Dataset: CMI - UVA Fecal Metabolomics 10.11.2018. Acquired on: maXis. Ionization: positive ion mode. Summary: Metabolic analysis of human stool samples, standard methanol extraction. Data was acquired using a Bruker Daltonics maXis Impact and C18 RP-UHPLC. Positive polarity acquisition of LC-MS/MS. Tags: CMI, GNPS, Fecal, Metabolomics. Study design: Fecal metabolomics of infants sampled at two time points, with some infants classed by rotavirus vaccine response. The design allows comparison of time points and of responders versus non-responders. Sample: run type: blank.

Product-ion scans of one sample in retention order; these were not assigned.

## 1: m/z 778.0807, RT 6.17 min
strong, >50%: 693.9909
medium, 15-50%: 243.9394, 248.9291, 449.9538, 736.0206, 737.0350
weak, <15%: 157.0184, 210.9254, 231.9106, 337.9510

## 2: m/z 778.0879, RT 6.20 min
strong, >50%: 693.9935
medium, 15-50%: 225.9291, 246.9207, 284.9836, 418.0581, 736.0255, 736.0663
weak, <15%: 234.8711, 264.9767, 543.8001

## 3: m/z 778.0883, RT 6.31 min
strong, >50%: 693.9968
medium, 15-50%: 204.9914, 215.9766, 235.9764, 241.9735, 346.8192, 561.9774, 587.3073, 694.9874, 736.0323

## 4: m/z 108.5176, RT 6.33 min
strong, >50%: 87.0034, 96.0093
medium, 15-50%: 95.0115
weak, <15%: 77.0015, 78.0013, 83.0003, 88.0068, 94.0280, 105.0164, 105.0419

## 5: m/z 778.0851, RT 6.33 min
strong, >50%: 693.9957, 736.0409
medium, 15-50%: 243.9378, 255.1327, 258.1284, 297.9349, 421.8305, 694.9887, 701.2899, 738.0425

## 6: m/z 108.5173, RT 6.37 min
strong, >50%: 87.0043
medium, 15-50%: 77.9980, 86.0043, 95.0120, 96.0096, 97.0027
weak, <15%: 93.9785, 96.0654, 98.0077, 104.0234

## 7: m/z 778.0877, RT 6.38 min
strong, >50%: 693.9919
medium, 15-50%: 164.0343, 177.0005, 208.9230, 243.9374, 612.3014, 736.0329
weak, <15%: 167.9323, 297.9301, 449.9549

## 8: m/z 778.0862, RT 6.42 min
strong, >50%: 693.9978
medium, 15-50%: 321.9339, 371.1030, 421.9537, 449.9550, 561.9711, 695.0072, 736.0535
weak, <15%: 299.9053, 370.2976

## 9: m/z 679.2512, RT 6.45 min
strong, >50%: 365.1381
medium, 15-50%: 218.0950, 337.1006, 366.1383
weak, <15%: 175.0453, 211.0661, 305.9202, 333.1548, 369.1886, 424.9561

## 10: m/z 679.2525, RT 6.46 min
strong, >50%: 337.1068, 365.1387
medium, 15-50%: 366.1425
weak, <15%: 149.9459, 157.1319, 253.1394, 372.0540, 402.1198, 407.0164, 677.0759

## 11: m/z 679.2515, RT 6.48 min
strong, >50%: 365.1377
medium, 15-50%: 337.1052, 366.1455
weak, <15%: 116.9636, 273.1340, 341.8786, 399.1001, 407.0488, 506.8138, 598.9234

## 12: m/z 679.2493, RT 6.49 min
strong, >50%: 337.1046, 365.1356
medium, 15-50%: 366.1293
weak, <15%: 82.9446, 150.9791, 204.0006, 332.2708, 367.1480, 548.2900, 622.2556

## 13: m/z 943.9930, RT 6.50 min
strong, >50%: 943.9907
medium, 15-50%: 240.1256
weak, <15%: 157.0160, 195.1075, 247.0913, 293.0757, 337.1203, 428.8530, 802.8714, 942.0699

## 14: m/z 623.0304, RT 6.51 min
strong, >50%: 540.0075, 623.0311
medium, 15-50%: 225.9283, 227.9242, 229.9236, 243.9419, 246.9240, 287.9458, 351.9637, 558.0222

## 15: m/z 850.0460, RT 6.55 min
strong, >50%: 808.0036
medium, 15-50%: 808.9954
weak, <15%: 212.9140, 245.9355, 431.9451, 543.9620, 563.9753, 675.9791, 676.9854, 850.0394

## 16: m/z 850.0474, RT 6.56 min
strong, >50%: 808.0004
medium, 15-50%: 809.0020, 850.0493
weak, <15%: 92.0311, 182.9699, 227.9239, 299.9291, 317.9374, 675.9786, 809.9998

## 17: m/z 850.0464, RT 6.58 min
strong, >50%: 807.9995
medium, 15-50%: 245.9352, 809.0121, 850.0513
weak, <15%: 227.9277, 238.9608, 299.9250, 320.9111, 451.9548, 675.9819

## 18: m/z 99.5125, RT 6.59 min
strong, >50%: 87.0037, 88.0024, 97.0086
medium, 15-50%: 78.9999, 96.0097
weak, <15%: 77.9978, 83.0857, 84.9958, 85.0256, 97.9795

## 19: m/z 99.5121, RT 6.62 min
strong, >50%: 87.0031, 96.0095, 97.0080
medium, 15-50%: 78.9989, 88.0023, 98.0096
weak, <15%: 88.0249, 88.9998, 90.9487, 93.0018

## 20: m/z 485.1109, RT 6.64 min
strong, >50%: 485.1169
weak, <15%: 117.9947, 139.0048, 183.0050, 192.9865, 209.0078, 227.0357, 233.0743, 260.1632, 283.0603

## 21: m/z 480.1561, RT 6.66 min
strong, >50%: 191.0002, 223.0645, 225.0418
medium, 15-50%: 207.0323, 226.0407, 265.0201, 297.0853, 299.0701, 300.0668, 355.0681

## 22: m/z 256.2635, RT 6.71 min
strong, >50%: 221.1445
medium, 15-50%: 83.0830, 113.9634, 145.0228, 168.9400, 184.9316, 193.1234, 203.1284, 231.9004, 249.0328

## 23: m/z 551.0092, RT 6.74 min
strong, >50%: 115.9641, 117.9605, 135.9702, 480.9948, 481.4914, 529.0020
medium, 15-50%: 441.4723, 471.9840, 527.9796, 537.0020

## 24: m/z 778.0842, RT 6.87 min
strong, >50%: 693.9879
medium, 15-50%: 89.0613, 123.0869, 149.0576, 205.1086, 303.1265, 513.9908, 561.9854, 695.0003, 736.0223

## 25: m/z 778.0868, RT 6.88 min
strong, >50%: 693.9851
medium, 15-50%: 225.9280, 243.9396, 324.8922, 707.3665, 736.0372
weak, <15%: 181.9591, 244.9225, 357.9549, 561.9782

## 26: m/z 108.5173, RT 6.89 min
strong, >50%: 87.0026, 96.0100
medium, 15-50%: 95.0117
weak, <15%: 79.9380, 89.9999, 97.0076, 98.0119, 106.0121

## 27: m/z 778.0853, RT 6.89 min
strong, >50%: 693.9972
medium, 15-50%: 226.9174, 243.9380, 693.8936, 736.0365
weak, <15%: 96.0491, 277.9626, 354.0113, 595.8452, 625.0432

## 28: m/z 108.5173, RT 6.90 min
strong, >50%: 87.0034, 96.0095
medium, 15-50%: 77.9982, 88.0032, 89.0012, 95.0095
weak, <15%: 93.9590, 97.0001, 105.0384, 107.0134

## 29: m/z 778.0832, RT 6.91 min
strong, >50%: 693.9943
medium, 15-50%: 736.0538
weak, <15%: 166.0576, 175.0489, 236.9549, 255.9720, 265.9553, 506.8881, 680.6232, 737.0340

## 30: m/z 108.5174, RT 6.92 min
strong, >50%: 87.0039, 96.0093
medium, 15-50%: 88.0060, 97.0109
weak, <15%: 86.0045

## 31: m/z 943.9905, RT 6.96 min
strong, >50%: 944.0046
medium, 15-50%: 381.9296, 406.9257, 430.2937, 534.8279
weak, <15%: 168.9598, 233.0715, 255.0148, 516.0760, 532.7036

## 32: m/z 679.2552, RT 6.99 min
strong, >50%: 337.1062, 365.1373
medium, 15-50%: 366.1405
weak, <15%: 157.1630, 184.0433, 338.1040, 340.1123, 366.0728, 390.3047, 437.3053

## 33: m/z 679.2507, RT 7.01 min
strong, >50%: 365.1367
medium, 15-50%: 337.1068, 366.1423
weak, <15%: 119.0824, 171.8770, 175.0960, 199.1858, 242.9436, 391.4639, 655.3096

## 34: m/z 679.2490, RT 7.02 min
strong, >50%: 337.1094, 365.1354
medium, 15-50%: 366.1390
weak, <15%: 104.9750, 125.0556, 359.2694, 363.6696, 483.8014, 676.4880, 677.4448

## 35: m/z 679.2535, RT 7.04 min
strong, >50%: 365.1358
medium, 15-50%: 337.1103, 366.1393
weak, <15%: 117.0922, 132.9967, 235.1353, 243.8392, 248.8937, 310.8637, 389.1379

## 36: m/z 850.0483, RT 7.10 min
strong, >50%: 807.9998
medium, 15-50%: 809.0096
weak, <15%: 245.9344, 246.9197, 248.9138, 299.9252, 451.9665, 675.9886, 676.9888, 695.9921

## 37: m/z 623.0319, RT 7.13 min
strong, >50%: 267.9401, 393.9742, 623.0303
medium, 15-50%: 245.9364, 246.9211, 247.9338, 287.9487, 329.9569, 331.9583, 540.0015

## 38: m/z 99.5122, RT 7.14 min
strong, >50%: 88.0039, 97.0095
medium, 15-50%: 87.0040, 96.0097, 98.0029
weak, <15%: 77.9986, 78.9994, 88.0249, 89.0038, 92.9472

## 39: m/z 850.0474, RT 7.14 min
strong, >50%: 807.9998
weak, <15%: 175.9901, 227.9279, 245.9351, 246.9220, 254.9705, 299.9317, 675.9828, 809.0041, 850.0413

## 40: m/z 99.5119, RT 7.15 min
strong, >50%: 88.0027, 97.0090
medium, 15-50%: 96.0093, 98.0081
weak, <15%: 77.9975, 78.9988, 80.0004, 83.9971, 87.0045, 89.0014

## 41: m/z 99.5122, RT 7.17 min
strong, >50%: 88.0046, 97.0092
medium, 15-50%: 89.0013, 97.9997
weak, <15%: 78.9959, 87.0041, 88.8709, 96.0103

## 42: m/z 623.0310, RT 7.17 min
strong, >50%: 393.9693, 623.0278
medium, 15-50%: 225.9273, 227.9246, 243.9431, 245.9375, 269.9362, 351.9574, 413.9710, 455.9917

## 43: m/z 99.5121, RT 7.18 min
strong, >50%: 97.0092
medium, 15-50%: 88.0037, 89.0026, 98.0061
weak, <15%: 78.9988, 83.9957, 87.0035, 93.0019, 96.0082, 96.9314

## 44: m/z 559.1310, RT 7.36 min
strong, >50%: 559.1279
medium, 15-50%: 373.1037
weak, <15%: 192.9954, 223.0652, 225.0406, 355.8511, 358.0592, 364.0651, 371.1025, 413.2686

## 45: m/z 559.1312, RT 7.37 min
strong, >50%: 559.1351
weak, <15%: 209.0212, 223.0622, 225.0510, 299.0546, 311.1571, 355.0692, 356.0761, 357.0673, 372.0963

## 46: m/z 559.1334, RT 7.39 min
strong, >50%: 559.1321
weak, <15%: 225.0628, 226.0464, 267.0066, 285.0226, 300.0592, 345.9333, 355.0741, 357.0622, 546.0156

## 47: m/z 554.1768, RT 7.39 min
strong, >50%: 115.9641, 207.0341, 223.0656, 225.0419, 355.0714, 371.1032
medium, 15-50%: 227.0392, 281.0528, 299.0609, 356.0747

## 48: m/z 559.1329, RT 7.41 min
strong, >50%: 559.1362
weak, <15%: 91.0553, 95.0440, 123.0477, 193.0063, 227.0379, 355.0711, 357.0704, 373.1037, 403.2395

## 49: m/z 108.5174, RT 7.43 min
strong, >50%: 87.0036
medium, 15-50%: 85.0084, 88.0044, 96.0079, 97.0097, 105.0343, 106.0138
weak, <15%: 95.0085, 98.0120

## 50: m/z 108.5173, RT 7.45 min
strong, >50%: 96.0103, 97.0108
medium, 15-50%: 77.9979, 87.0023, 88.0067, 95.9857, 105.0143
weak, <15%: 94.0145, 98.0136, 105.1129

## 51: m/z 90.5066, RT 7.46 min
strong, >50%: 88.0041
medium, 15-50%: 76.0163, 87.0101

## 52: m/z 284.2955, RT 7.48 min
strong, >50%: 284.2981
medium, 15-50%: 206.9655, 210.8805, 233.8978, 238.8790, 251.9100, 261.8970
weak, <15%: 82.0703, 219.1363, 249.8988

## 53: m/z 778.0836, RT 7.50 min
strong, >50%: 693.9951
medium, 15-50%: 225.9292, 562.0031, 736.0436
weak, <15%: 229.1856, 299.0749, 347.2335, 465.3267, 561.9651, 649.3235

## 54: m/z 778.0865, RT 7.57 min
strong, >50%: 693.9943
medium, 15-50%: 123.0441, 154.9973, 541.9689, 695.0079, 736.0449
weak, <15%: 97.0072, 248.9175, 292.9307, 562.0139

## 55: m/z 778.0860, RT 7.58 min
strong, >50%: 693.9929
medium, 15-50%: 243.9400, 736.0412
weak, <15%: 161.9466, 245.9385, 254.1429, 297.9297, 317.9503, 449.9465, 561.9667

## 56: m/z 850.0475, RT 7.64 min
strong, >50%: 807.9985
medium, 15-50%: 675.9815, 809.0014
weak, <15%: 227.9307, 236.9583, 245.9340, 247.9334, 248.9150, 695.9887, 807.8813

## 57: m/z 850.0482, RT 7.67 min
strong, >50%: 808.0020
medium, 15-50%: 809.0018
weak, <15%: 175.9886, 228.9098, 245.9368, 246.9232, 431.9551, 675.9859, 807.9296, 850.0560

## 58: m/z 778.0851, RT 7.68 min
strong, >50%: 693.9937
medium, 15-50%: 736.0383
weak, <15%: 140.0676, 223.9348, 303.0955, 355.0738, 381.8552, 449.9653, 561.9731, 695.0010

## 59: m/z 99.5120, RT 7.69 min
strong, >50%: 97.0091
medium, 15-50%: 78.9984, 88.0038, 98.0068
weak, <15%: 79.9953, 83.9952, 84.9849, 87.0028, 89.0017, 96.0087

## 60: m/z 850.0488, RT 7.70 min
strong, >50%: 808.0013
weak, <15%: 227.9234, 228.9053, 245.9415, 246.9212, 543.9557, 655.9738, 675.9836, 809.0034, 850.0433
